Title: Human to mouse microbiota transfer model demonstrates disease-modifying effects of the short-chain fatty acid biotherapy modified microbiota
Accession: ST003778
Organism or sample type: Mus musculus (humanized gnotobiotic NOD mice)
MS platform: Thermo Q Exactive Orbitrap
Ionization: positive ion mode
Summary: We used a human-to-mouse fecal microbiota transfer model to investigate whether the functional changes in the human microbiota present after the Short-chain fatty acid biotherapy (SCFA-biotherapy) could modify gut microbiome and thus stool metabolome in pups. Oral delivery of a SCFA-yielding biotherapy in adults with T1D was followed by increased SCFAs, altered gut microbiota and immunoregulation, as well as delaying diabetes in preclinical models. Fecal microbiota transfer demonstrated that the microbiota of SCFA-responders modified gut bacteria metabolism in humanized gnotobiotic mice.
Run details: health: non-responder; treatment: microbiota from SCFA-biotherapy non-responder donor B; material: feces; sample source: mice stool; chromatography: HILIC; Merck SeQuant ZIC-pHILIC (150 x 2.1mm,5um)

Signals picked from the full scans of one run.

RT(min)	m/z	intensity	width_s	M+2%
5.17	409.314	1.2e6	14	-
5.17	277.177	1.1e6	26	-
5.19	311.160	5.3e6	23	-
5.19	327.155	2.5e6	33	-
5.19	409.164	2.1e6	24	-
5.19	339.155	2.0e6	40	-
5.19	330.203	1.1e6	23	-
5.19	254.139	1.1e6	25	-
5.20	377.171	3.4e6	17	-
5.20	261.145	2.8e6	22	-
5.20	240.069	2.6e6	13	-
5.20	265.119	2.0e6	37	-
5.20	228.087	1.8e6	32	-
5.20	232.155	1.7e6	18	-
5.20	300.290	1.4e6	40	-
5.20	380.172	1.4e6	33	-
5.20	345.146	1.2e6	42	-
5.20	478.240	1.1e6	22	-
5.20	379.102	1.1e6	37	-
5.22	238.071	3.2e6	26	-
5.22	371.193	1.4e6	20	-
5.22	217.108	1.2e6	74	-
5.23	295.166	5.8e6	28	-
5.23	297.181	2.9e6	25	-
5.23	336.143	2.7e6	21	-
5.23	394.150	1.6e6	23	-
5.23	271.154	1.4e6	30	-
5.23	468.187	1.3e6	24	-
5.23	250.129	1.1e6	34	-
5.23	307.130	1.1e6	13	-
5.25	184.061	2.0e6	15	-
5.25	377.267	1.7e6	32	-
5.25	381.118	1.6e6	30	-
5.25	459.381	1.5e6	34	-
5.25	144.102	1.2e6	27	-
5.25	302.123	1.2e6	113	-
5.25	272.161	1.2e6	23	-
5.27	442.377	2.9e6	52	-
5.27	324.159	2.5e6	18	-
5.27	263.103	1.5e6	25	-
5.27	274.177	1.3e6	20	-
5.27	392.133	1.2e6	26	-
5.27	234.134	1.2e6	83	-
5.28	273.181	5.1e6	25	-
5.28	304.188	2.0e6	23	-
5.28	212.150	1.8e6	26	-
5.28	299.173	1.7e6	18	-
5.28	348.145	1.5e6	32	-
5.28	253.144	1.5e6	48	-
5.28	421.347	1.3e6	33	-
5.28	375.189	1.2e6	18	-
5.28	355.151	1.2e6	21	-
5.28	274.108	1.1e6	45	-
5.28	391.153	1.1e6	15	-
5.28	319.128	1.1e6	28	-
5.30	338.122	3.4e6	31	-
5.30	364.138	2.0e6	93	-
5.30	295.129	1.6e6	94	-
5.30	310.274	1.5e6	33	-
5.30	381.139	1.5e6	25	-
5.30	250.108	1.2e6	44	-
5.31	223.170	1.6e6	24	-
5.31	358.149	1.1e6	18	-
5.31	255.159	1.1e6	18	-
5.36	322.127	3.4e6	28	-
5.36	237.124	2.5e6	34	-
5.36	265.097	2.0e6	20	-
5.36	269.114	1.5e6	25	-
5.36	379.152	1.4e6	25	-
5.36	133.101	1.3e6	30	-
5.36	331.198	1.2e6	31	-
5.36	316.153	1.2e6	45	-
5.36	338.160	1.2e6	27	-
5.36	188.129	1.1e6	22	-
5.37	235.170	3.0e6	27	-
5.37	288.180	1.4e6	30	-
5.37	271.191	1.3e6	25	-
5.37	196.127	1.3e6	22	-
5.39	246.170	2.7e6	45	-
5.39	309.144	1.5e6	49	-
5.39	277.119	1.5e6	24	-
5.39	353.143	1.1e6	17	-
5.40	253.180	3.0e6	40	-
5.40	490.390	1.4e6	55	-
5.40	368.171	1.3e6	38	-
5.40	568.340	1.3e6	15	-
5.40	264.123	1.3e6	34	-
5.43	241.118	1.4e6	34	-
5.43	475.377	1.1e6	40	-
5.45	440.361	2.9e6	49	-
5.45	171.113	2.8e6	93	-
5.45	423.362	1.9e6	48	-
5.45	616.188	1.4e6	55	-
5.45	489.357	1.2e6	23	-
5.46	504.370	1.3e6	30	-
5.48	343.158	1.3e6	27	-
5.49	193.123	4.1e6	41	-
5.49	314.159	1.1e6	26	-
5.51	411.330	1.2e6	37	-
5.54	250.192	1.3e6	38	-
5.55	306.192	2.0e6	24	-
5.55	216.123	1.9e6	87	-
5.55	259.097	1.4e6	58	-
5.57	471.348	2.6e6	45	-
5.61	410.327	4.3e6	31	-
5.61	138.092	3.0e6	88	-
5.61	100.083	1.1e6	11	-
5.64	289.165	1.4e6	27	-
5.66	491.373	2.7e6	60	-
5.67	456.356	2.0e6	53	-
5.69	104.071	1.4e6	93	-
5.70	351.169	1.5e6	18	-
5.72	204.143	1.3e6	65	-
5.72	437.342	1.2e6	58	-
5.76	284.126	1.2e6	70	-
5.80	473.363	4.4e6	52	-
5.81	455.352	5.2e6	56	-
5.83	245.186	5.2e6	24	-
5.83	458.371	3.2e6	51	-
5.84	508.401	1.5e6	32	-
5.89	262.165	2.0e6	56	-
5.89	265.155	2.0e6	12	-
5.89	407.182	1.1e6	24	-
5.92	263.142	2.4e6	14	-
5.92	338.173	1.2e6	36	-
5.93	333.157	1.1e6	4	-
5.95	239.150	2.9e6	14	-
5.95	453.235	1.3e6	47	-
5.96	240.124	3.3e6	80	-
5.98	241.071	2.2e6	36	-
5.99	184.061	3.9e6	15	-
5.99	256.176	2.1e6	10	-
5.99	222.077	1.8e6	34	-
5.99	209.118	1.4e6	27	-
5.99	346.149	1.2e6	26	-
6.01	268.118	3.1e6	94	-
6.01	229.155	2.9e6	86	-
6.01	450.176	2.8e6	19	-
6.01	226.108	2.6e6	57	-
6.01	208.097	1.8e6	25	-
6.01	304.103	1.4e6	21	-
6.01	356.171	1.3e6	43	-
6.01	378.118	1.3e6	35	-
6.01	406.150	1.1e6	39	-
6.01	314.159	1.1e6	57	-
6.02	255.087	5.3e6	38	-
6.02	271.063	1.8e6	19	-
6.02	240.087	1.7e6	33	-
6.02	396.166	1.7e6	14	-
6.02	368.171	1.6e6	26	-
6.02	328.139	1.6e6	49	-
6.02	194.082	1.5e6	44	-
6.02	237.076	1.1e6	33	-
6.02	185.129	1.1e6	23	-
6.04	362.123	2.6e6	27	-
6.04	260.113	1.6e6	94	-
6.04	274.129	1.5e6	46	-
6.04	400.139	1.5e6	18	-
6.04	286.128	1.4e6	69	-
6.04	344.133	1.4e6	39	-
6.04	144.102	1.4e6	41	-
6.04	218.093	1.3e6	42	-
6.05	283.141	4.0e6	78	-
6.05	212.150	2.7e6	8	-
6.05	280.118	2.4e6	85	-
6.05	148.097	1.9e6	8	-
6.05	198.077	1.7e6	29	-
6.05	316.139	1.7e6	28	-
6.05	276.145	1.3e6	19	-
6.05	501.246	1.3e6	15	-
6.07	130.087	4.0e6	20	-
6.07	298.128	2.5e6	40	-
6.07	350.123	1.8e6	78	-
6.07	334.128	1.6e6	29	-
6.07	232.174	1.4e6	18	-
6.07	144.066	1.1e6	43	-
6.08	266.102	3.2e6	85	-
6.08	351.154	3.1e6	11	-
6.08	258.134	2.8e6	90	-
6.08	340.138	2.7e6	45	-
6.08	284.112	2.5e6	37	-
6.08	296.149	1.7e6	25	-
6.08	288.143	1.7e6	44	-
6.08	353.142	1.2e6	25	-
6.08	372.165	1.1e6	28	-
6.10	426.322	4.2e6	7	-
6.10	200.092	3.0e6	96	-
6.10	238.108	2.4e6	94	-
6.10	210.077	2.2e6	23	-
6.10	252.123	1.9e6	88	-
6.10	333.156	1.4e6	6	-
6.10	396.129	1.4e6	28	-
6.10	355.150	1.3e6	11	-
6.11	325.092	3.3e6	36	-
6.11	267.134	2.9e6	86	-
6.11	190.108	2.7e6	38	-
6.11	240.069	2.2e6	14	-
6.11	242.114	2.0e6	15	-
6.11	282.097	1.9e6	26	-
6.11	249.126	1.8e6	17	-
